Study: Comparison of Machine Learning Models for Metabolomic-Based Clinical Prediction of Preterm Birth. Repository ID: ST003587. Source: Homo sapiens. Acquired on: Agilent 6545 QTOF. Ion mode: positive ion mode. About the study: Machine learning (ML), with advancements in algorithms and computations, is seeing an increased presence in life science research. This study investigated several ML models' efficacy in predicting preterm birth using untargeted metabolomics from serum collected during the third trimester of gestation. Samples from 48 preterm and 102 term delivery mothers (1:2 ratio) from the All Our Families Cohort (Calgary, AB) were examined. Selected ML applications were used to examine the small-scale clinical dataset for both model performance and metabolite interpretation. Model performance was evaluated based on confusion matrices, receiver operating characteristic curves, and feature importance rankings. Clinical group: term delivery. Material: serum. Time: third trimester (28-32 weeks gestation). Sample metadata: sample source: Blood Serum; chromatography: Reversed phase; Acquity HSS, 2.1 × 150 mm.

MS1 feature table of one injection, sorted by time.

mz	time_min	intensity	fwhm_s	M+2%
174.082	1.51	5.9e2	7	-
327.095	1.52	2.9e3	8	-
75.010	1.52	1.3e3	48	-
327.190	1.52	1.1e3	12	-
334.092	1.52	9.4e2	6	-
127.036	1.52	6.9e2	6	-
204.058	1.52	5.4e2	14	-
118.028	1.53	1.0e3	5	-
277.147	1.53	8.0e2	7	-
284.998	1.53	5.7e2	4	-
251.021	1.53	1.9e3	6	-
165.054	1.53	1.4e3	11	-
206.995	1.53	1.2e3	6	-
361.077	1.53	8.5e2	6	-
124.028	1.53	7.2e2	4	-
233.995	1.53	5.1e2	4	-
250.105	1.54	3.7e3	4	-
339.095	1.54	3.4e3	5	-
316.136	1.54	2.5e3	7	-
351.095	1.54	9.5e2	4	-
250.013	1.54	7.0e2	8	-
262.013	1.54	6.4e2	5	-
247.049	1.54	2.2e3	3	-
189.007	1.54	2.0e3	7	-
269.030	1.54	9.0e2	4	-
203.021	1.54	7.4e2	3	-
109.023	1.54	6.5e2	6	-
191.022	1.55	2.6e3	7	-
136.075	1.55	1.9e3	14	-
164.920	1.55	1.0e3	6	-
241.066	1.55	7.7e2	8	-
200.001	1.55	7.7e2	5	-
253.067	1.55	6.7e2	6	-
143.001	1.55	5.7e2	7	-
275.047	1.55	2.1e3	5	-
366.142	1.55	1.3e3	5	-
302.094	1.55	9.6e2	4	-
262.096	1.55	9.2e2	8	-
123.044	1.55	7.3e2	11	-
170.052	1.55	6.4e2	5	-
